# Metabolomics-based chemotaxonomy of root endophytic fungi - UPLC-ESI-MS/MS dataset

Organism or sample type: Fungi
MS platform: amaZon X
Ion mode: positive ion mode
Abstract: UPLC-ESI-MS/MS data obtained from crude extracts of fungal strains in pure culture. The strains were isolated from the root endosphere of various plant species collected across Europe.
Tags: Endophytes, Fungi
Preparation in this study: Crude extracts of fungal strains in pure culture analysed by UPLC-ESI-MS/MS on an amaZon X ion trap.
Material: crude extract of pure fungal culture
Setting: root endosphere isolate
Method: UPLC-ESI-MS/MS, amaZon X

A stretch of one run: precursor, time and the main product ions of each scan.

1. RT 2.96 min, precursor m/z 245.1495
m/z,I
120.052,100
217.192,37
215.108,35
216.997,32
131.089,31
183.116,28
226.057,21
144.115,20
200.021,20
185.178,17

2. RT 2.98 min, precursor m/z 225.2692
m/z,I
207.024,100
208.022,31
206.209,29
204.952,24
197.176,17
187.084,16
200.896,15
110.990,15
194.964,11
164.960,10

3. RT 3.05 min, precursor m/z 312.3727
m/z,I
177.019,100
145.040,73
188.023,66
178.017,13
175.042,10
146.086,8
294.084,6
162.047,5
188.992,5
176.048,4

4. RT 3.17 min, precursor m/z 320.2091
m/z,I
290.073,100
162.029,25
291.048,19
189.993,10
250.954,8
301.014,6
303.066,5
191.035,5
159.958,5
160.951,4

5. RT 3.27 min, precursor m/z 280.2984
m/z,I
180.046,100
182.021,14
153.037,12
181.052,6
262.052,6
148.001,5

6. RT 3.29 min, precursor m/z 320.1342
m/z,I
290.037,100
291.041,23
190.030,18
161.989,14
301.049,12
303.041,6
300.126,6
297.730,4
288.162,4
299.709,3

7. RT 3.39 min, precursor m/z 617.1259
m/z,I
320.088,100
321.057,19
290.096,12
318.003,5
558.022,3

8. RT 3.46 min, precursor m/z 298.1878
m/z,I
280.043,100
180.018,58
279.161,11
181.982,5
280.813,5
181.020,4
153.049,4
281.105,3

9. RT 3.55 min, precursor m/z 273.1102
m/z,I
255.095,100
253.029,27
144.030,23
209.022,22
237.032,21
198.993,14
207.149,11
147.115,9
255.995,8
225.918,8

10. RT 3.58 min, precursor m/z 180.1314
m/z,I
153.065,100
160.964,91
148.116,32
160.083,29
119.990,28
112.116,23
178.021,22
158.959,19
162.053,12
106.990,9

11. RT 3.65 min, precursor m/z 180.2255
m/z,I
162.017,100
138.107,34
112.088,23
121.099,21
163.062,8
137.084,8
160.167,7
177.897,5
122.022,4
152.928,3

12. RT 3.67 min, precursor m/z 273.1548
m/z,I
256.025,100
144.024,93
254.941,49
229.993,47
210.953,44
254.066,37
253.084,30
165.053,29
226.973,26
174.070,26

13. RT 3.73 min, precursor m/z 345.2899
m/z,I
313.059,100
314.028,19
169.051,16
327.089,8

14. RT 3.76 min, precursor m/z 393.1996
m/z,I
374.178,100
375.068,91
268.108,62
300.132,56
376.022,52
266.014,42
245.042,33
356.045,31
148.933,29
283.053,28

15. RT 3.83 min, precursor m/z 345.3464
m/z,I
313.047,100
314.082,17
327.102,14
169.067,10
328.043,5
326.053,5

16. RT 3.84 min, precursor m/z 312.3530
m/z,I
177.008,100
188.006,66
145.054,65
178.036,11
146.023,8
189.006,7
117.076,6
175.085,4

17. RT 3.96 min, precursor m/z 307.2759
m/z,I
177.009,100
131.151,47
157.069,33
114.105,14
113.114,11
115.067,10
145.033,10
289.039,8
177.998,8
246.068,4

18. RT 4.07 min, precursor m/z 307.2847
m/z,I
176.982,100
289.006,62
288.026,26
290.115,24
290.985,18
115.023,17
259.137,15
270.053,15
157.026,13
252.939,13

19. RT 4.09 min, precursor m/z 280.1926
m/z,I
180.009,100
182.031,13
153.031,10
148.065,5
261.983,5
181.027,4
248.062,4
154.038,3

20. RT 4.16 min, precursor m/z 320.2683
m/z,I
290.073,100
161.982,23
291.075,16
189.960,13
303.125,9
272.083,6
301.210,6
302.029,6
180.947,5
199.125,4

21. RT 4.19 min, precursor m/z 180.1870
m/z,I
145.022,100
160.075,78
159.893,73
148.053,62
153.044,40
150.022,35
132.021,17

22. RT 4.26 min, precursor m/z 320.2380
m/z,I
290.087,100
162.000,45
301.208,28
283.113,22
272.072,18
189.980,14
291.023,13
300.144,12
288.137,7
302.964,7

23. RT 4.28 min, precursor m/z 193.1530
m/z,I
173.042,100
165.085,91
123.959,80
145.991,57
148.866,51
109.114,26
121.112,20

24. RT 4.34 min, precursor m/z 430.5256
m/z,I
267.124,100
398.228,92
234.052,56
412.247,49
411.057,42
399.210,35
370.989,24
207.047,24
195.150,22
394.242,19

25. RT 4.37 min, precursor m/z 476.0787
m/z,I
459.184,100
458.163,22
456.084,22
456.998,18
460.150,15
457.212,14
418.972,11
431.160,9
446.055,7
387.136,7

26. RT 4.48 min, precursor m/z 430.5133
m/z,I
412.080,100
413.157,93
411.051,69
414.101,54
370.044,45
397.070,44
399.177,34
371.179,30
285.065,29
411.802,24

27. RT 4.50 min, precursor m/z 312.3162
m/z,I
177.001,100
145.030,17
177.982,11
295.120,6
255.997,5
293.137,4

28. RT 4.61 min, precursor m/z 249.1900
m/z,I
187.067,100
159.084,96
189.065,67
221.028,34
231.065,33
171.066,25
131.085,24
157.054,23
161.089,22
219.090,18

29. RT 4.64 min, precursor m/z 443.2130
m/z,I
426.081,100
412.054,79
424.175,59
411.109,56
424.965,54
427.048,51
425.150,44
378.999,41
383.093,40
313.158,34

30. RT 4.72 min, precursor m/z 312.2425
m/z,I
177.021,100
145.009,15
295.026,11
178.026,8

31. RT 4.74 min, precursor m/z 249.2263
m/z,I
180.928,100
159.116,72
144.053,68
143.028,68
122.064,67
186.980,66
205.050,59
189.081,58
217.084,58
231.165,53

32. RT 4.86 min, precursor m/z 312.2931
m/z,I
177.027,100
145.035,81
188.037,28
217.979,17
117.113,15
295.048,13
143.041,11
162.038,10
178.023,9
268.025,9

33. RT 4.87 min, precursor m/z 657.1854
m/z,I
639.086,100
640.115,34
621.088,15
486.046,11
622.076,9
487.062,8
503.985,5
638.082,4

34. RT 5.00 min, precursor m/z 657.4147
m/z,I
639.082,100
596.022,57
638.159,43
621.116,41
594.013,40
640.073,38
527.912,34
465.982,34
461.119,22
414.032,21

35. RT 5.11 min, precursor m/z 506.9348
m/z,I
490.092,100
488.038,87
489.115,61
487.088,46
344.914,34
264.981,33
349.072,19
472.059,18
433.177,18
461.150,18

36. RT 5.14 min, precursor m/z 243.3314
m/z,I
168.028,100
185.988,74
169.939,17
199.968,15
223.084,7
187.084,6
168.974,6
207.053,6
218.801,6
223.870,6

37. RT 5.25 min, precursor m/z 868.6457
m/z,I
866.372,100
850.413,90
851.381,42
852.390,40
720.364,23
705.379,19
721.300,17
722.268,13
849.266,11
704.401,9

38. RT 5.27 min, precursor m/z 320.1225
m/z,I
290.064,100
161.947,34
291.062,22
301.017,14
190.021,13
304.098,8
229.062,8
300.003,8
282.957,8
272.096,8

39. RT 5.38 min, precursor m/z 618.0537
m/z,I
481.126,100
488.066,54
357.082,28
320.096,26
482.107,19
489.066,16
298.118,10
479.095,9
460.098,9
297.055,7

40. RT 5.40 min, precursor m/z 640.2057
m/z,I
623.095,100
488.092,68
622.185,33
621.101,21
503.090,16
461.134,14
486.099,11
489.068,9
624.081,8
625.119,8

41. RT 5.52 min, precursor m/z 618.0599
m/z,I
320.077,100
481.123,31
488.092,23
600.093,18
321.101,16
601.082,12
357.098,11
325.053,9
265.077,8
482.104,7

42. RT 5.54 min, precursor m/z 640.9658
m/z,I
623.109,100
624.061,37
486.110,21
488.107,17
487.068,9
489.110,6
460.151,5
504.087,5
621.241,4
622.186,4

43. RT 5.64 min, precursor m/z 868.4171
m/z,I
722.352,100
850.416,73
851.418,52
723.377,45
414.289,30
866.380,30
378.307,21
720.312,16
724.391,15
379.284,11

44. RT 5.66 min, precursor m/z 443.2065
m/z,I
425.179,100
426.201,28
205.011,13
423.153,4

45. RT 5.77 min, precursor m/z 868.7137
m/z,I
850.440,100
851.407,59
866.432,55
722.389,32
380.279,26
724.367,19
852.435,17
723.386,13
396.259,11
720.428,10

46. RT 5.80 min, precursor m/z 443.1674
m/z,I
425.178,100
423.204,92
426.169,72
424.152,68
407.174,57
412.115,47
412.308,38
295.152,32
405.173,30
427.110,30

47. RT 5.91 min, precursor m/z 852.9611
m/z,I
706.381,100
707.354,54
398.297,25
708.344,13
399.302,7
706.744,4
560.288,3

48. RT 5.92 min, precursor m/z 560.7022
m/z,I
398.275,100
399.271,33
380.242,24
381.313,9
366.248,6
400.328,6
253.191,5
368.245,3

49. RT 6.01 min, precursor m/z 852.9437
m/z,I
706.355,100
707.363,47
398.305,24
708.396,9
399.303,4
560.267,3

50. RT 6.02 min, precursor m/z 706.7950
m/z,I
560.331,100
398.325,51
561.312,42
399.318,16
562.318,8
380.277,7

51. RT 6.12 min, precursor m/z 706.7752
m/z,I
560.332,100
398.326,54
561.281,31
380.272,8
562.300,8
399.299,8

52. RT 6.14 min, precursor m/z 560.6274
m/z,I
398.305,100
380.256,21
399.240,14
542.054,8
368.366,6
366.202,5
494.022,4
543.140,4
400.161,4
367.388,4

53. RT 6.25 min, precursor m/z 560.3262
m/z,I
398.299,100
399.258,34
380.257,27
524.181,18
542.111,15
541.203,14
544.148,10
499.072,8
542.400,7
423.979,7

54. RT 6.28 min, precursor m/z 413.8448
m/z,I
397.133,100
396.244,50
395.283,36
394.171,31
281.096,27
412.299,27
253.060,9
260.135,8
185.063,7
291.900,7

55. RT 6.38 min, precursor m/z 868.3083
m/z,I
866.419,100
722.339,80
850.427,73
836.329,58
720.408,55
851.433,43
706.400,42
398.288,33
721.374,28
723.323,22

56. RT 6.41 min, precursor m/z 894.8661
m/z,I
734.393,100
748.366,100
834.443,56
749.402,50
398.323,42
706.410,40
735.345,38
750.353,29
835.404,17
380.334,17

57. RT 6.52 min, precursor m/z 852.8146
m/z,I
706.371,100
707.353,37
398.325,19
708.342,12
560.325,6
399.278,4
725.650,4

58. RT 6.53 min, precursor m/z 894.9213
m/z,I
748.405,100
749.375,45
750.421,15
834.506,8
672.386,5
380.315,4
586.274,3

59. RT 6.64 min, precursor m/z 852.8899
m/z,I
706.380,100
707.327,41
398.327,17
708.344,11
399.330,5
850.424,3
380.302,3

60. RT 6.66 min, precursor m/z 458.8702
m/z,I
441.235,100
439.211,87
440.194,67
421.235,48
423.243,31
442.224,30
398.279,29
422.205,23
405.237,21
371.167,20

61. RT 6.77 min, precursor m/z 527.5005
m/z,I
509.241,100
457.166,80
355.100,47
510.231,33
367.141,27
458.157,18
439.174,15
353.129,13
459.206,12
356.118,10

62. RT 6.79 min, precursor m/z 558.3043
m/z,I
326.045,100
307.996,96
394.048,84
462.081,56
305.016,54
490.049,50
309.034,29
327.048,24
290.067,21
395.030,20

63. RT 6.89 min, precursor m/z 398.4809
m/z,I
327.274,100
382.201,87
129.053,75
253.143,74
157.105,70
383.309,60
159.034,57
145.075,52
197.127,50
396.274,49

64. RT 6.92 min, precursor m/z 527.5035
m/z,I
510.208,100
509.168,85
508.219,70
511.129,57
457.197,51
464.104,34
425.214,33
382.120,31
454.036,29
466.010,27

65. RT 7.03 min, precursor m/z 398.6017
m/z,I
381.114,100
380.219,90
382.170,69
379.181,58
147.087,39
396.254,37
255.200,33
161.115,29
352.008,24
237.003,23

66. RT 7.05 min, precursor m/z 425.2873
m/z,I
407.247,100
405.210,55
273.086,37
406.178,35
408.212,31
389.192,25
205.037,18
392.096,16
267.129,14
265.080,14

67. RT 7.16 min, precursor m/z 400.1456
m/z,I
380.173,100
382.172,73
381.150,67
383.159,52
230.038,36
398.251,33
362.139,23
219.107,23
280.062,18
226.039,17

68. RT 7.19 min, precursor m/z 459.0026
m/z,I
441.211,100
439.212,70
423.219,59
405.223,37
442.270,33
393.189,26
421.228,26
440.221,20
395.233,15
283.091,13

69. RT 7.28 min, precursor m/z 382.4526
m/z,I
364.106,100
365.106,24
346.123,20
200.056,12
336.180,5
254.033,5
188.077,5
363.288,3
347.127,3

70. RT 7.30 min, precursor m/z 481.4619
m/z,I
411.136,100
423.183,68
424.132,19
412.165,19
413.176,7
395.207,5
446.026,4
349.110,4
433.991,4
451.233,4

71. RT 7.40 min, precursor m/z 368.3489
m/z,I
200.040,100
350.159,36
338.171,20
201.069,12
280.077,11
351.178,10
214.069,6
339.135,4
188.059,4
268.091,3

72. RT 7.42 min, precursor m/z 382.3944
m/z,I
364.153,100
365.170,30
363.235,13
346.167,13
347.198,9
366.120,8
200.013,8
188.051,5
254.057,4
336.115,4

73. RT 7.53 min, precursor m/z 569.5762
m/z,I
509.234,100
510.221,35
353.169,18
509.442,14
511.228,5

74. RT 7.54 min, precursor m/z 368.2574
m/z,I
350.162,100
348.189,87
349.147,24
200.042,23
351.133,21
336.149,21
280.108,20
338.174,14
214.061,5
339.160,5

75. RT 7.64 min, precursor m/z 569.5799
m/z,I
509.259,100
510.235,25
353.148,16
511.273,5

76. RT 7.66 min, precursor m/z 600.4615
m/z,I
436.115,100
368.063,95
352.040,57
368.881,15
437.000,10
582.173,9
369.092,9
367.083,8
581.176,7
565.114,7

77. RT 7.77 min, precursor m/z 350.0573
m/z,I
280.075,100
200.010,61
331.199,54
281.071,23
332.195,19
214.108,16
201.028,11
242.016,9
227.977,9
240.034,7

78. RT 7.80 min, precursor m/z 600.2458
m/z,I
368.062,100
436.103,62
582.232,58
352.122,38
456.315,37
583.130,36
562.983,26
584.093,26
369.061,23
581.091,21

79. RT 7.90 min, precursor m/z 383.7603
m/z,I
366.168,100
367.156,21
200.034,17
348.143,15
364.171,6
268.097,3

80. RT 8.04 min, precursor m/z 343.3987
m/z,I
240.184,100
324.266,13
325.163,11
241.266,7
326.081,4
252.959,4
306.138,3
189.215,3
295.054,3

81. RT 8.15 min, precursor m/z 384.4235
m/z,I
366.143,100
367.143,27
340.160,17
365.266,13
348.128,10
354.178,7
188.059,6
284.108,6
349.089,4
341.211,4

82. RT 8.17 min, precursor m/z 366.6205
m/z,I
348.212,100
347.277,46
200.030,43
349.184,24
214.051,14
330.202,11
350.179,10
296.068,9
280.115,9
216.012,8

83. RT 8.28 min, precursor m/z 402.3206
m/z,I
384.101,100
296.116,96
188.009,72
201.095,20
366.182,16
260.081,15
297.132,14
385.151,14
266.087,14
189.023,10

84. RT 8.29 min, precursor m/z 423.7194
m/z,I
406.136,100
318.091,27
407.239,19
319.159,16
209.990,12
287.094,8
369.152,7
295.055,6
404.092,4
351.062,4

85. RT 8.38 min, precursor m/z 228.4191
m/z,I
181.022,100
115.141,48

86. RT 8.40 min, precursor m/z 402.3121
m/z,I
384.129,100
296.110,92
188.047,63
382.165,35
383.182,33
385.170,25
366.218,21
260.128,17
266.134,14
151.013,11

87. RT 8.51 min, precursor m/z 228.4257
m/z,I
209.072,100
175.144,64
191.087,63
149.061,61
113.991,42
120.990,37
208.123,33
197.897,32
199.178,26
186.897,25

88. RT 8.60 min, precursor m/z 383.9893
m/z,I
366.164,100
200.029,21
367.181,18
364.171,14
348.152,9
365.206,6
188.025,6
284.034,5
268.058,5
230.007,4

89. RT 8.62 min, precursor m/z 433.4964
m/z,I
397.297,100
379.286,71
415.130,51
361.248,40
401.044,32
380.283,27
398.313,16
416.131,13
362.226,10
417.229,8

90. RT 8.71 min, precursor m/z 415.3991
m/z,I
119.100,100
295.053,35
133.056,15
397.088,14
277.030,10
120.070,10
259.071,7
279.008,5
398.197,5
246.749,5

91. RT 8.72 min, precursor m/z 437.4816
m/z,I
303.045,100
303.991,12
407.057,12
422.147,9
395.053,8
287.132,8
420.965,6
310.240,6
258.897,6
400.178,6

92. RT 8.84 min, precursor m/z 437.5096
m/z,I
303.025,100
404.109,66
420.194,50
421.215,46
419.148,45
396.950,35
408.129,28
301.011,27
407.063,22
392.131,21

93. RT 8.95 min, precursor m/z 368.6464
m/z,I
350.156,100
200.039,44
280.075,24
338.152,22
351.157,22
216.036,11
214.045,10
188.059,9
339.116,5
242.099,5

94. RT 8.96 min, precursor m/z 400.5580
m/z,I
368.167,100
382.151,32
369.147,21
350.173,14
383.186,8
351.200,5
370.167,4

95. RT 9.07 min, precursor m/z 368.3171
m/z,I
350.168,100
200.018,27
351.168,13
280.096,10
349.094,10
190.056,8
214.071,6
338.200,6
256.055,6
227.991,6

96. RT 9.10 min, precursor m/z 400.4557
m/z,I
382.149,100
368.185,59
380.190,24
388.115,22
383.098,22
379.204,17
381.195,13
364.126,12
366.187,11
378.104,11

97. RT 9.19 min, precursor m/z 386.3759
m/z,I
350.164,100
356.155,63
368.149,36
351.171,23
190.030,18
357.158,14
161.131,8
179.118,7
338.140,5
369.141,5

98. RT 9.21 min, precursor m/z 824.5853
m/z,I
439.072,100
794.252,97
440.090,69
795.289,36
806.278,21
764.394,18
441.034,16
764.186,16
804.334,14
395.059,13

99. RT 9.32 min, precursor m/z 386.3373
m/z,I
350.158,100
356.169,74
368.159,47
366.166,26
351.164,22
190.058,18
357.186,18
367.186,14
338.139,12
270.132,8

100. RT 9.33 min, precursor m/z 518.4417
m/z,I
500.231,100
184.020,21
501.197,20
368.144,10
499.311,9
502.118,4
455.122,3
